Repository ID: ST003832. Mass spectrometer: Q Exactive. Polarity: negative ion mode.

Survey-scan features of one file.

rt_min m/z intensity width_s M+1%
13.87 390.982 4.8e4 17 -
13.89 317.016 9.1e4 18 16
13.90 101.025 4.7e5 91 -
13.90 364.027 2.1e5 14 8
13.90 424.037 1.4e5 12 20
13.90 641.136 7.1e4 9 30
13.90 386.009 5.6e4 14 22
13.90 364.015 5.4e4 14 23
13.90 423.041 3.9e4 10 -
13.92 663.118 2.3e5 10 24
13.92 502.014 1.2e5 10 -
13.92 110.025 4.3e5 31 -
13.92 216.052 2.2e5 12 -
13.92 159.528 2.1e5 14 15
13.92 170.994 1.3e5 18 -
13.92 685.104 1.1e5 12 25
13.92 284.042 7.9e4 11 -
13.92 86.025 7.4e4 159 -
13.92 172.062 6.6e4 14 -
13.92 209.010 5.8e4 12 -
13.92 707.081 4.1e4 12 -
13.92 346.062 4.0e4 15 -
13.95 304.057 9.1e4 12 -
13.95 128.528 4.0e4 12 -
13.97 345.059 2.4e5 17 -
13.97 358.019 8.5e4 15 -
13.97 516.159 5.5e4 14 -
13.99 538.140 4.6e4 13 -
14.00 494.175 4.3e4 12 -
14.07 336.900 4.3e4 139 -
14.07 145.015 4.2e5 25 -
14.07 87.009 3.2e5 70 -
14.07 347.217 4.0e4 13 -
14.10 369.199 1.2e5 16 13
14.10 182.110 4.8e4 20 -
14.13 195.087 3.1e5 25 7
14.13 156.078 4.5e4 25 -
14.13 174.102 3.7e4 21 -
14.15 131.083 4.5e5 18 6
14.15 379.207 1.1e5 17 -
14.15 178.060 1.0e5 26 -
14.18 138.094 1.6e5 23 -
14.20 235.079 9.1e4 23 -
14.20 205.095 1.6e5 25 -
14.20 127.999 8.1e4 59 -
14.20 213.085 4.2e4 21 -
14.20 187.072 3.9e4 26 -
14.23 245.088 4.8e4 21 -
14.25 154.948 2.6e5 211 -
14.25 301.051 5.8e4 23 -
14.25 251.016 4.5e4 28 -
14.28 173.958 1.1e5 199 -
14.28 134.048 6.5e4 37 -
14.28 174.955 6.3e4 194 -
14.30 110.025 2.8e5 11 -
14.43 110.025 2.9e5 6 -
14.46 237.125 9.5e4 335 -
14.51 145.015 3.2e5 5 -
14.56 75.009 2.1e5 232 -
14.59 74.994 4.0e4 11 -
14.61 110.025 2.7e5 30 -
14.61 76.970 1.8e5 28 -
14.64 105.020 1.8e5 11 -
14.69 145.015 2.8e5 20 -
14.69 142.999 9.2e4 96 -
14.69 134.048 4.4e4 16 -
14.74 74.994 4.4e4 22 -
14.82 116.929 5.1e5 28 -
14.82 117.929 6.5e4 36 -
14.85 272.884 1.5e5 42 -
14.95 105.020 1.9e5 19 -
14.95 134.048 4.1e4 9 -
14.98 71.014 1.9e5 26 -
15.05 299.005 6.7e4 36 -
15.05 134.048 4.0e4 20 -
15.11 76.970 1.8e5 36 -
15.24 116.929 3.5e5 19 -
15.24 128.036 3.2e5 6 -
15.24 166.055 2.1e5 404 -
15.24 258.922 1.2e5 292 -
15.31 128.036 3.2e5 20 -
15.34 232.925 1.6e5 166 -
15.37 111.009 4.4e5 193 -
15.37 147.030 3.8e5 177 -
15.37 101.025 3.8e5 196 -
15.37 110.025 2.8e5 6 -
15.37 87.009 2.6e5 190 -
15.37 74.025 1.9e5 112 -
15.37 71.014 1.8e5 45 -
15.47 110.025 2.7e5 8 -
15.47 145.015 2.4e5 8 -
15.47 254.982 2.2e5 17 5
15.55 238.893 5.0e4 17 -
15.60 110.025 2.5e5 5 -
15.60 74.994 4.5e4 50 -
15.65 145.015 2.4e5 8 -
15.68 110.025 2.8e5 12 -
15.68 134.048 4.1e4 14 -
15.73 114.020 1.0e5 95 -
15.75 76.970 1.8e5 44 -
15.78 128.036 3.1e5 12 -
15.86 194.940 4.4e4 179 -
15.96 134.961 3.8e4 162 -
15.96 313.932 3.8e4 39 -
16.06 169.099 4.5e4 344 -
16.09 198.955 8.0e4 327 -
16.12 135.945 1.0e5 350 -
16.17 128.036 3.2e5 25 -
16.22 76.970 1.6e5 23 -
16.25 110.025 2.6e5 14 -
16.43 145.015 2.1e5 5 -
16.48 128.036 3.2e5 11 -
16.48 156.944 6.0e4 233 -
16.50 320.897 5.0e4 212 -
16.58 134.048 3.9e4 12 -
16.61 145.015 2.4e5 6 -
16.61 250.948 1.0e5 171 -
16.61 298.914 6.3e4 197 -
16.63 110.025 2.6e5 16 -
16.63 76.970 1.5e5 11 -
16.66 105.020 1.8e5 31 -
16.66 406.904 8.7e4 200 -
16.69 99.009 4.8e5 70 -
16.69 140.966 7.8e4 228 -
16.76 220.937 4.6e4 113 -
16.84 115.077 6.0e4 102 -
16.94 76.970 1.7e5 20 -
16.94 350.862 5.4e4 58 -
16.97 128.036 3.2e5 39 -
17.02 238.871 4.0e4 87 -
17.05 76.970 1.6e5 12 -
17.05 74.994 4.9e4 76 -
17.13 240.871 5.5e4 95 -
17.20 110.025 2.7e5 16 -
17.20 328.926 1.4e5 193 18
17.23 145.015 1.8e5 22 7
17.23 74.994 3.8e4 6 -
17.28 105.020 1.7e5 30 -
17.33 76.970 1.6e5 16 -
17.41 74.994 4.4e4 19 -
17.44 180.959 1.1e5 225 -
17.46 105.020 1.6e5 8 -
17.51 110.025 2.5e5 9 -
17.53 314.887 6.4e4 179 -
17.54 128.036 3.1e5 23 -
17.59 172.971 7.7e4 138 -
17.62 122.968 1.4e5 204 -
17.67 117.020 5.3e5 31 -
17.67 272.884 3.9e5 80 -
17.67 110.025 2.7e5 12 -
17.67 71.014 1.9e5 115 -
17.77 354.880 4.5e4 76 -
17.77 134.048 4.3e4 12 -
17.80 192.912 1.0e5 79 -
17.80 273.884 8.2e4 59 -
17.83 195.906 3.0e5 78 -
17.83 74.994 4.6e4 25 -
17.83 376.862 4.3e4 43 -
17.85 117.020 5.2e5 8 -
17.85 128.036 3.1e5 8 -
17.85 196.904 7.3e4 62 -
17.85 204.914 6.8e4 225 -
17.88 99.009 5.0e5 12 -
17.88 110.025 2.6e5 8 -
17.88 85.030 1.1e5 35 -
17.88 254.920 7.4e4 115 -
17.88 290.946 6.6e4 25 -
17.90 246.931 8.6e4 117 16
17.90 94.993 1.8e5 70 -
17.90 118.927 5.9e4 67 -
17.90 154.960 4.7e4 151 -
17.93 114.934 8.8e4 68 -
17.98 162.961 4.1e5 33 -
17.98 244.906 6.6e4 31 -
18.01 310.879 6.0e4 25 -
18.03 352.895 4.5e4 9 16
18.05 312.903 5.9e4 12 -
18.05 350.871 5.3e4 10 -
18.06 99.009 4.5e5 72 -
18.06 416.843 4.4e4 9 -
18.06 344.878 3.7e4 4 -
18.08 336.890 4.5e4 6 -
18.08 418.867 3.8e4 8 -
18.08 128.036 3.1e5 23 -
18.08 375.871 6.0e4 6 -
18.08 409.868 4.8e4 6 33
18.08 356.886 4.6e4 7 -
18.08 408.856 4.6e4 7 -
18.08 389.872 4.5e4 7 -
18.08 303.904 4.0e4 9 -
18.08 548.816 3.9e4 5 -
18.08 384.878 3.7e4 3 -
18.11 117.929 2.4e5 67 -
18.11 145.015 1.7e5 33 -
18.11 105.019 1.6e5 26 -
18.11 130.051 6.8e4 166 -
18.11 120.973 5.6e4 73 -
18.11 143.916 4.7e4 39 -
18.11 515.832 4.4e4 8 35
18.14 110.025 2.7e5 14 -
